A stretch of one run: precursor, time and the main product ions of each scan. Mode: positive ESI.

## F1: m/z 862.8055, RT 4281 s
[561.5958 <8> | 562.5846 <16> | 563.6154 <37> | 564.6333 <24> | 565.6193 <35> | 575.5551 <9> | 577.5953 <18> | 578.5917 <6> | 580.5972 <9> | 587.6743 <8> | 588.6847 <21> | 589.5864 <32> | 603.7322 <6> | 605.7651 <7> | 606.5424 <8> | 827.6238 <5> | 844.8075 <10> | 845.8842 <100>]

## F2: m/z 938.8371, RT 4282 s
[315.2766 <19> | 316.2565 <9> | 341.3506 <10> | 564.6698 <12> | 565.6585 <9> | 591.6050 <9> | 605.5927 <21> | 606.5619 <21> | 607.5958 <9> | 653.5989 <47> | 654.5772 <52> | 655.6584 <17> | 656.6216 <20> | 681.6461 <10> | 682.6351 <11> | 919.8861 <12> | 920.8854 <38> | 921.8405 <100>]

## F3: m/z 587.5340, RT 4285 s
[135.0549 <17> | 137.0487 <14> | 163.1562 <18> | 165.2089 <11> | 177.1649 <17> | 191.1946 <20> | 287.2391 <15> | 289.2017 <67> | 305.2191 <31> | 307.2589 <100> | 319.2999 <19> | 321.3531 <19> | 417.4157 <12> | 419.3280 <13> | 433.4965 <17> | 529.5376 <45> | 531.5571 <14> | 569.4224 <45>]

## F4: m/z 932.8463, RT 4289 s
[577.5591 <8> | 578.5613 <16> | 579.5751 <15> | 603.6052 <13> | 604.5765 <40> | 605.5685 <45> | 606.5834 <13> | 607.5920 <12> | 630.6124 <17> | 631.6108 <43> | 632.6130 <88> | 633.6074 <100> | 634.5378 <8> | 658.5966 <30> | 659.5969 <43> | 897.8293 <9> | 915.1077 <10> | 915.8597 <87>]

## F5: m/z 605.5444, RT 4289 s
[135.0398 <4> | 137.0666 <3> | 149.0710 <4> | 151.0791 <3> | 163.1138 <2> | 165.1109 <4> | 239.1825 <4> | 247.1910 <12> | 249.2035 <4> | 265.1829 <54> | 266.1552 <8> | 267.2202 <17> | 293.2561 <11> | 321.2580 <11> | 341.2632 <13> | 349.2630 <3> | 531.5227 <8> | 605.5388 <100>]

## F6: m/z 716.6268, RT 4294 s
[184.1029 <8> | 341.3428 <2> | 348.3586 <2> | 369.3885 <100> | 370.0721 <4> | 377.3970 <2> | 391.2814 <3> | 466.3846 <2> | 554.0366 <3> | 575.5745 <26> | 588.6958 <2> | 593.4167 <3> | 613.8370 <2> | 620.4033 <2> | 655.6450 <2> | 657.3657 <3> | 698.5470 <14> | 699.7402 <21>]

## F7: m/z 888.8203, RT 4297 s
[538.5553 <9> | 539.5449 <8> | 564.5833 <8> | 565.6122 <10> | 577.5813 <6> | 578.6482 <7> | 589.5607 <13> | 591.6654 <8> | 603.5781 <40> | 604.5671 <63> | 605.6105 <37> | 606.5729 <63> | 614.7184 <6> | 615.5947 <13> | 631.6964 <14> | 632.5920 <19> | 870.8031 <29> | 871.8407 <100>]

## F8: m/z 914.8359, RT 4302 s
[556.5081 <3> | 563.5581 <7> | 564.5518 <14> | 565.5676 <18> | 601.5798 <6> | 602.5903 <6> | 614.6830 <6> | 615.5934 <7> | 629.6425 <12> | 630.5673 <20> | 631.5250 <4> | 640.6012 <4> | 641.5460 <6> | 655.6624 <4> | 657.6242 <8> | 658.6005 <16> | 896.9664 <17> | 897.8363 <100>]

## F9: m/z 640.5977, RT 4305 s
[297.3336 <13> | 298.2495 <12> | 307.3600 <22> | 308.2368 <15> | 341.4247 <21> | 354.3257 <11> | 369.4332 <100> | 372.4324 <38> | 397.4194 <11> | 398.2584 <14> | 400.4693 <15> | 548.3768 <11> | 580.3990 <11> | 596.6111 <11> | 604.5993 <10> | 605.4999 <14> | 622.5225 <30> | 623.4619 <14>]

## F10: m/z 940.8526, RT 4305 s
[563.5901 <5> | 564.5712 <9> | 565.5507 <6> | 590.6578 <7> | 591.5874 <6> | 601.6326 <5> | 627.6241 <5> | 640.7111 <6> | 641.6879 <8> | 655.5975 <20> | 656.6122 <24> | 657.6021 <7> | 658.6204 <9> | 683.6376 <24> | 684.6309 <23> | 921.8534 <13> | 922.8691 <32> | 923.8755 <100>]

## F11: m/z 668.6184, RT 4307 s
[203.2048 <1> | 234.2360 <1> | 275.2892 <1> | 369.3101 <41> | 370.3395 <100> | 371.3385 <58> | 551.4808 <2> | 623.5281 <1> | 627.6421 <1> | 650.4000 <8> | 651.5941 <13>]

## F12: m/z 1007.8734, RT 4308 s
[599.4945 <3> | 625.5207 <5> | 627.5753 <8> | 631.6051 <4> | 655.6256 <3> | 659.7399 <2> | 661.6719 <4> | 662.6501 <12> | 663.6499 <12> | 681.6269 <6> | 683.6189 <5> | 685.6610 <9> | 707.6328 <3> | 709.6311 <16> | 711.6244 <9> | 735.6410 <5> | 973.8757 <6> | 991.8701 <100>]

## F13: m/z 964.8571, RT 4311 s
[311.2162 <4> | 589.5678 <11> | 613.5803 <4> | 615.5414 <5> | 617.5626 <11> | 619.6592 <5> | 621.6369 <3> | 636.6869 <4> | 637.7267 <3> | 639.6156 <6> | 641.6770 <5> | 649.5289 <5> | 665.5886 <7> | 679.6370 <4> | 705.6334 <4> | 929.7872 <4> | 946.7498 <7> | 947.9272 <100>]

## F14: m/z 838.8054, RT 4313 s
[184.1295 <15> | 527.6425 <8> | 537.5253 <14> | 538.5098 <21> | 539.6345 <27> | 551.6600 <16> | 553.5953 <13> | 564.5786 <50> | 565.6038 <100> | 579.6157 <10> | 593.5458 <7> | 649.5977 <8> | 653.7687 <20> | 779.6250 <27> | 780.6656 <16> | 791.5901 <25> | 820.7572 <45> | 821.8854 <85>]

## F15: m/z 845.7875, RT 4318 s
[184.0443 <12> | 185.0974 <1> | 307.2831 <1> | 321.2695 <8> | 507.5288 <1> | 523.4804 <1> | 524.5099 <1> | 537.6199 <2> | 563.5897 <80> | 564.4323 <2> | 565.5143 <1> | 571.6335 <2> | 577.5389 <21> | 589.5834 <100> | 590.8438 <1> | 603.5955 <8> | 827.7411 <5> | 828.7213 <2>]

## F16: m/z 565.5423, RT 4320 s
[123.1402 <16> | 135.0820 <25> | 137.0654 <16> | 141.1448 <25> | 169.1490 <20> | 281.2580 <66> | 282.2599 <48> | 283.3372 <18> | 289.3203 <31> | 291.3021 <32> | 298.2992 <16> | 307.3191 <40> | 308.2809 <100> | 309.3359 <88> | 323.3759 <19> | 325.2950 <35> | 371.1158 <22> | 547.4424 <34>]

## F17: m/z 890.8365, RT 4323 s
[564.5436 <7> | 565.5818 <9> | 577.5419 <13> | 588.5720 <6> | 589.6248 <13> | 590.6305 <26> | 591.5745 <60> | 592.5988 <6> | 593.6725 <15> | 603.5308 <11> | 605.6330 <6> | 606.7207 <7> | 616.6003 <10> | 617.5633 <32> | 855.9579 <7> | 872.7833 <10> | 873.8184 <100> | 890.8347 <7>]

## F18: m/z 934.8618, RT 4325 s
[550.5278 <10> | 551.6169 <9> | 577.5630 <18> | 578.5776 <48> | 579.5718 <40> | 605.5969 <23> | 606.5994 <52> | 607.6019 <48> | 631.6337 <12> | 632.6444 <43> | 633.6368 <73> | 634.6476 <87> | 635.6000 <100> | 659.6287 <13> | 660.6415 <52> | 661.6545 <68> | 689.6533 <10> | 917.8901 <53>]

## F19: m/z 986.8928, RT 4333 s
[601.5511 <8> | 602.5679 <22> | 603.5681 <23> | 604.5800 <14> | 605.6415 <11> | 630.5874 <4> | 659.6051 <4> | 660.6975 <4> | 684.6316 <5> | 685.6887 <16> | 686.6587 <39> | 687.6621 <57> | 688.6776 <17> | 689.6606 <21> | 712.6863 <4> | 713.6641 <5> | 951.8983 <11> | 969.9330 <100>]

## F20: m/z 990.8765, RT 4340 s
[623.7206 <10> | 624.6282 <6> | 625.6343 <9> | 645.5848 <57> | 649.5023 <3> | 684.7094 <3> | 691.5433 <3> | 705.5669 <3> | 706.7202 <7> | 707.6769 <8> | 708.6138 <13> | 709.6615 <7> | 710.6611 <12> | 717.5170 <5> | 733.5889 <5> | 734.5741 <5> | 973.7560 <59> | 990.8763 <100>]

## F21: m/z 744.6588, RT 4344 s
[184.1288 <5> | 243.2853 <2> | 367.3106 <1> | 369.3286 <100> | 370.3827 <2> | 446.6873 <1> | 603.5476 <44> | 604.5491 <1> | 605.7845 <1> | 632.7147 <1> | 656.7039 <1> | 670.4314 <2> | 686.7603 <2> | 708.9495 <1> | 709.6982 <2> | 721.9097 <1> | 726.5889 <13> | 727.6921 <22>]

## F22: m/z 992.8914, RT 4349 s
[311.1707 <2> | 611.5164 <4> | 617.6823 <4> | 624.5924 <2> | 637.4855 <2> | 643.6157 <7> | 645.5824 <14> | 646.7543 <4> | 647.6788 <5> | 664.6217 <5> | 671.6400 <4> | 693.6791 <5> | 719.5663 <2> | 736.7542 <2> | 957.8363 <2> | 974.7189 <11> | 975.8546 <100> | 976.7716 <2>]

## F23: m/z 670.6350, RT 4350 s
[151.1304 <9> | 369.3665 <46> | 370.3421 <81> | 371.3385 <100> | 372.1664 <11> | 387.0189 <9> | 397.2195 <18> | 420.4614 <10> | 428.9100 <17> | 482.4033 <10> | 509.5929 <15> | 538.3299 <8> | 593.5203 <13> | 598.4628 <8> | 610.4564 <10> | 612.4166 <10> | 652.4968 <60> | 653.5095 <31>]

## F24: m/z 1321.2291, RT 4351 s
[429.3133 <6> | 548.8585 <13> | 591.1749 <9> | 772.8691 <8> | 960.9352 <6> | 975.8031 <16> | 1035.3733 <15> | 1067.4640 <9> | 1095.9735 <15> | 1152.0417 <8> | 1191.4033 <11> | 1249.1433 <28> | 1279.4366 <12> | 1292.0192 <8> | 1293.7291 <14> | 1302.5612 <40> | 1303.4656 <100> | 1304.4276 <44>]

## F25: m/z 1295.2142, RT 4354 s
[542.5516 <8> | 648.5942 <25> | 759.4479 <21> | 798.7896 <26> | 985.1262 <13> | 1031.2386 <12> | 1040.8029 <52> | 1042.9564 <100> | 1109.9030 <20> | 1131.0686 <37> | 1167.7697 <37> | 1177.5043 <15> | 1209.4146 <17> | 1226.2460 <28> | 1237.4504 <14> | 1247.3340 <21> | 1265.4050 <11> | 1277.2609 <87>]

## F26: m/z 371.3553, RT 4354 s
[135.0820 <43> | 162.1661 <48> | 190.0837 <44> | 204.1071 <43> | 205.1762 <38> | 234.1928 <57> | 235.2718 <43> | 244.1559 <100> | 245.1779 <79> | 258.1820 <56> | 259.2587 <51> | 260.1746 <50> | 261.2265 <39> | 274.2141 <44> | 288.2379 <45> | 289.2459 <61> | 328.9614 <72> | 355.0609 <44>]

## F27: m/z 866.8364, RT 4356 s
[184.0576 <58> | 262.2777 <32> | 264.2914 <26> | 521.5210 <22> | 539.5276 <22> | 564.4395 <42> | 565.5609 <49> | 566.6611 <30> | 567.6315 <43> | 575.4821 <17> | 579.6189 <53> | 592.6423 <56> | 593.5184 <100> | 610.5939 <99> | 612.7882 <28> | 807.5671 <17> | 848.8347 <33> | 849.8892 <79>]

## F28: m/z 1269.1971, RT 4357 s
[366.8434 <20> | 429.2988 <12> | 521.6642 <8> | 549.5620 <11> | 592.7693 <11> | 602.7781 <12> | 634.6262 <12> | 892.8677 <15> | 949.9242 <29> | 993.0358 <19> | 995.8105 <22> | 1024.0052 <21> | 1116.4110 <18> | 1138.2653 <14> | 1151.1371 <21> | 1180.4225 <18> | 1227.3949 <15> | 1251.3037 <100>]

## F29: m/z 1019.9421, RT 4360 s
[313.2878 <9> | 369.3106 <100> | 649.7130 <14> | 651.5314 <59> | 663.6661 <8> | 689.6381 <43> | 697.7164 <12> | 703.6205 <9> | 717.7506 <8> | 723.6797 <7> | 731.7101 <18> | 735.7062 <10> | 737.7576 <50> | 743.7856 <11> | 763.6743 <9> | 811.8102 <10> | 1001.8904 <24> | 1002.9103 <46>]

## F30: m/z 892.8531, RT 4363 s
[98.9947 <6> | 113.8460 <5> | 146.8611 <5> | 184.0721 <100> | 201.8107 <6> | 228.1949 <7> | 262.2504 <8> | 264.2674 <10> | 390.8963 <5> | 593.5419 <11> | 626.6786 <6> | 824.7980 <7> | 865.7874 <6>]

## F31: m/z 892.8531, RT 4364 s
[547.6225 <34> | 551.5937 <11> | 564.9050 <11> | 577.5914 <35> | 579.6439 <25> | 591.5492 <53> | 592.5778 <37> | 593.5223 <100> | 594.7349 <23> | 595.6561 <25> | 605.5862 <30> | 610.6208 <25> | 612.6321 <21> | 618.6438 <25> | 619.5392 <89> | 833.7634 <22> | 874.7147 <36> | 875.8668 <76>]

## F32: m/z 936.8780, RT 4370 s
[549.5258 <21> | 550.5312 <60> | 551.6049 <42> | 577.5197 <16> | 578.5457 <47> | 579.5570 <41> | 606.5961 <20> | 607.6012 <27> | 634.6221 <27> | 635.6570 <59> | 636.6541 <88> | 637.6340 <100> | 662.6510 <53> | 663.6757 <83> | 665.7405 <16> | 690.7157 <30> | 691.7587 <46> | 919.8701 <45>]

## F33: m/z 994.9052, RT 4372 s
[313.2690 <4> | 626.6477 <9> | 627.6879 <3> | 645.6324 <16> | 647.6566 <5> | 648.7083 <14> | 649.6345 <29> | 673.6993 <3> | 690.9548 <4> | 697.6122 <3> | 711.8369 <3> | 712.7695 <3> | 721.0903 <3> | 738.6946 <5> | 934.8461 <3> | 959.8622 <7> | 976.8718 <16> | 977.9861 <100>]

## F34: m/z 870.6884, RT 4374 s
[184.0007 <100> | 184.8902 <3> | 313.3163 <3> | 523.5767 <11> | 547.5918 <3> | 549.5070 <13> | 551.4867 <26> | 571.5559 <4> | 573.4914 <14> | 575.6011 <11> | 577.4857 <4> | 597.5905 <18> | 599.6087 <7> | 613.6810 <3> | 625.5825 <9> | 835.7314 <4> | 852.8608 <8> | 853.7609 <68>]

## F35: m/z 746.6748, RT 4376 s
[183.9942 <28> | 233.1432 <2> | 247.2478 <2> | 362.2928 <2> | 364.2462 <2> | 369.3127 <100> | 383.2498 <2> | 577.5765 <1> | 605.6213 <63> | 606.6423 <2> | 616.3904 <3> | 648.6494 <1> | 653.6310 <2> | 703.4364 <3> | 710.6123 <2> | 711.2832 <2> | 728.6365 <18> | 729.6555 <22>]

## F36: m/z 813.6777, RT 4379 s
[183.9557 <100> | 185.0912 <2> | 753.9623 <1> | 755.8120 <1> | 756.8507 <1> | 770.5349 <1> | 778.6719 <1> | 795.6617 <29> | 796.7993 <2>]

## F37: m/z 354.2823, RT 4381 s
[103.0568 <100> | 175.0497 <69> | 266.9823 <4> | 336.3772 <6> | 337.2000 <30>]

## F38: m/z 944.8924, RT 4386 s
[293.0159 <5> | 313.2184 <6> | 337.3645 <5> | 597.5331 <9> | 599.5894 <100> | 601.5203 <7> | 622.7330 <5> | 623.5436 <38> | 625.6025 <23> | 645.7623 <13> | 647.5526 <11> | 649.4333 <8> | 671.6477 <17> | 885.1335 <6> | 885.7621 <6> | 909.8180 <6> | 926.8646 <20> | 927.7592 <85>]

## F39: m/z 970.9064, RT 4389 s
[339.3420 <8> | 623.5735 <20> | 624.6721 <19> | 625.5178 <100> | 627.6460 <7> | 647.8613 <7> | 649.5709 <19> | 651.5700 <11> | 669.5871 <8> | 671.6219 <12> | 673.6764 <13> | 685.6722 <6> | 697.5242 <12> | 910.9275 <6> | 924.8000 <6> | 935.7899 <10> | 952.8650 <26> | 953.8569 <99>]

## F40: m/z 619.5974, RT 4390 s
[183.1570 <12> | 183.9770 <13> | 219.1832 <19> | 225.2196 <11> | 263.2909 <14> | 281.2890 <27> | 289.2235 <11> | 307.2310 <13> | 323.2557 <12> | 337.3705 <23> | 345.3246 <31> | 363.3401 <100> | 373.4130 <15> | 391.3145 <38> | 425.0932 <18> | 559.5522 <12> | 601.5452 <83> | 602.5019 <23>]

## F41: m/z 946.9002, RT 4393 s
[293.2901 <3> | 311.2043 <4> | 313.3295 <3> | 339.2542 <2> | 599.6204 <10> | 600.7192 <5> | 601.5616 <100> | 603.5243 <5> | 623.6266 <8> | 625.6252 <26> | 627.6827 <9> | 647.5960 <16> | 649.5722 <15> | 651.6449 <2> | 673.6417 <11> | 911.8951 <5> | 928.8171 <7> | 929.9008 <64>]

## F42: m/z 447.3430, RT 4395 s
[83.0919 <1> | 85.0538 <17> | 99.0686 <16> | 141.0215 <71> | 148.9338 <4> | 166.9389 <1> | 287.8676 <3> | 289.0177 <100> | 307.1034 <31> | 307.9933 <1> | 429.2685 <3> | 431.1502 <3>]

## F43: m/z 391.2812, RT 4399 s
[85.0128 <1> | 113.0838 <35> | 149.0135 <100> | 157.1368 <1> | 166.9920 <20> | 169.0869 <2> | 233.2341 <2> | 251.2600 <1> | 260.9669 <24> | 279.1240 <98> | 289.2957 <2> | 303.1884 <1> | 331.3166 <3> | 333.2254 <1> | 346.2032 <2> | 355.2739 <1> | 373.3526 <11> | 374.3000 <7>]

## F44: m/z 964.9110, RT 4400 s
[550.5836 <11> | 551.4944 <7> | 577.5301 <32> | 578.5579 <88> | 579.5319 <68> | 606.6267 <9> | 607.6035 <8> | 662.7177 <9> | 663.6913 <27> | 664.6519 <77> | 665.6617 <89> | 689.7007 <11> | 690.6886 <69> | 691.6547 <100> | 693.8862 <6> | 719.6951 <7> | 946.9092 <5> | 947.8914 <20>]

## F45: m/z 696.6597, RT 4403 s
[311.2833 <4> | 313.1188 <2> | 336.2823 <6> | 367.2649 <2> | 369.3289 <100> | 369.9827 <4> | 551.4725 <2> | 555.5141 <4> | 566.5463 <2> | 573.5331 <2> | 634.4896 <2> | 637.5773 <3> | 638.4663 <4> | 639.2311 <2> | 651.3804 <2> | 661.6719 <4> | 678.5391 <29> | 679.4818 <35>]

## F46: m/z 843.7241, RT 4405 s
[184.0069 <100> | 185.0681 <1> | 496.4850 <1> | 587.6011 <4> | 660.8182 <1> | 783.0079 <2> | 784.6102 <2> | 785.7772 <2> | 807.9280 <1> | 825.7229 <42> | 826.7581 <6>]

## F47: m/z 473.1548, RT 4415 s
[100.9025 <1> | 103.0746 <3> | 116.9672 <25> | 123.0807 <1> | 134.9768 <2> | 144.9156 <1> | 151.1414 <1> | 195.0346 <100> | 237.0815 <27> | 305.0916 <2> | 307.7225 <1> | 331.8130 <1> | 361.1534 <9> | 402.0943 <1> | 417.2152 <10>]

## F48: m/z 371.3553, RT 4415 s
[161.1282 <12> | 162.0873 <8> | 163.0894 <8> | 195.0763 <13> | 204.2017 <9> | 234.1384 <12> | 235.1880 <11> | 244.1560 <16> | 245.1370 <14> | 258.2129 <11> | 259.1522 <17> | 260.1880 <13> | 261.2262 <12> | 288.3130 <8> | 289.2475 <15> | 328.9618 <35> | 353.1063 <12> | 355.0850 <100>]

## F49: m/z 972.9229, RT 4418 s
[313.3042 <6> | 623.5771 <8> | 625.6244 <24> | 626.5908 <12> | 627.6655 <95> | 647.6607 <9> | 649.6978 <5> | 650.7653 <6> | 651.6580 <35> | 653.6862 <6> | 671.5745 <9> | 673.6917 <15> | 675.6122 <12> | 699.6001 <16> | 937.7104 <7> | 954.9989 <14> | 955.8422 <100> | 956.8922 <5>]

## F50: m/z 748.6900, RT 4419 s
[184.0594 <11> | 184.9329 <1> | 364.2563 <100> | 365.0702 <7> | 369.3268 <22> | 369.9420 <3> | 385.2568 <47> | 388.3599 <3> | 390.2178 <3> | 507.6737 <2> | 607.6475 <7> | 674.3536 <1> | 689.5829 <1> | 705.6855 <1> | 712.6139 <2> | 730.6021 <30> | 731.6580 <16> | 735.8688 <1>]

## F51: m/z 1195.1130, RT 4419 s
[271.3352 <6> | 339.3580 <6> | 409.3820 <9> | 415.4382 <9> | 475.4198 <8> | 477.4977 <7> | 545.6929 <12> | 549.5555 <8> | 627.6505 <7> | 673.8726 <6> | 763.9681 <7> | 817.9844 <7> | 847.6520 <7> | 953.9351 <8> | 1160.5315 <7> | 1177.2667 <34> | 1178.1812 <100> | 1179.0469 <7>]

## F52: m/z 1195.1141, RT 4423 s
[259.1499 <9> | 301.8353 <6> | 325.3267 <8> | 462.4036 <8> | 545.4471 <6> | 573.3677 <7> | 579.8665 <11> | 725.5830 <7> | 790.7964 <6> | 824.8214 <8> | 887.9299 <9> | 1049.7687 <11> | 1137.1035 <14> | 1139.2355 <10> | 1161.2914 <11> | 1179.1183 <34> | 1180.0928 <100> | 1181.0139 <9>]

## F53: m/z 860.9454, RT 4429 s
[184.0300 <7> | 561.5798 <8> | 563.5975 <7> | 575.6421 <7> | 577.6210 <4> | 578.5392 <8> | 587.6482 <9> | 589.6624 <3> | 601.6073 <8> | 603.4449 <6> | 604.6829 <7> | 605.6364 <3> | 607.4263 <4> | 719.6940 <3> | 801.7578 <6> | 824.8726 <4> | 842.8290 <41> | 843.9364 <100>]

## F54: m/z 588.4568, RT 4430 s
[142.1215 <51> | 193.2218 <5> | 343.2848 <6> | 370.2631 <6> | 400.2445 <13> | 433.2560 <5> | 467.9123 <7> | 489.4999 <7> | 494.3217 <7> | 528.3424 <12> | 530.4432 <9> | 532.9952 <6> | 543.7260 <5> | 552.3253 <11> | 553.5316 <14> | 570.3800 <100> | 571.4618 <38> | 572.2043 <6>]

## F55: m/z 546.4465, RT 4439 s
[142.0653 <5> | 156.0435 <25> | 210.2282 <5> | 237.2350 <5> | 403.2970 <4> | 446.1989 <5> | 447.3356 <82> | 459.4514 <5> | 469.4419 <6> | 484.5412 <6> | 486.5090 <10> | 487.3643 <5> | 489.4862 <5> | 493.3402 <5> | 510.4078 <9> | 511.3525 <6> | 528.3122 <57> | 529.3597 <100>]

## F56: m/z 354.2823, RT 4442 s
[103.0564 <100> | 119.0687 <1> | 175.0682 <68> | 266.9627 <2> | 336.3543 <7> | 337.2153 <34>]

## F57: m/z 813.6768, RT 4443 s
[184.0033 <100> | 185.0281 <1> | 672.5854 <2> | 753.5876 <1> | 755.6140 <1> | 795.0410 <3> | 795.6840 <21> | 796.7074 <3>]

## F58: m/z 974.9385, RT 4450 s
[341.2817 <5> | 625.6277 <6> | 627.6262 <23> | 628.4718 <7> | 629.6713 <33> | 651.6600 <12> | 653.5911 <26> | 655.6411 <6> | 671.6413 <5> | 673.5172 <10> | 675.6498 <12> | 677.5724 <7> | 701.6760 <9> | 872.7183 <5> | 939.7595 <5> | 956.9734 <4> | 957.8214 <100> | 958.9348 <6>]

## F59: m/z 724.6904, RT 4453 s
[266.3307 <1> | 361.3090 <32> | 364.2557 <100> | 583.5513 <2> | 666.6084 <3> | 706.5326 <18> | 707.4795 <5> | 716.1991 <1>]

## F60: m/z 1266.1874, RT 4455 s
[546.6505 <6> | 601.6483 <7> | 608.6039 <6> | 683.7353 <6> | 688.5844 <7> | 709.7046 <7> | 782.6107 <6> | 818.9465 <8> | 891.9871 <6> | 955.8994 <6> | 963.0558 <13> | 1012.0763 <6> | 1038.9147 <9> | 1076.9116 <10> | 1167.4536 <9> | 1230.1742 <7> | 1248.6288 <42> | 1249.2820 <100>]

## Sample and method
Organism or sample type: Mus musculus
Sample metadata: method: LC-MS/MS lipidomics, HSS T3 column, Velos Orbitrap, positive mode; strain: C57BL/6J; material: lung
Project: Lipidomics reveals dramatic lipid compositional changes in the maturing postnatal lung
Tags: lipidomics, metabolomics, lung, development, proteomics
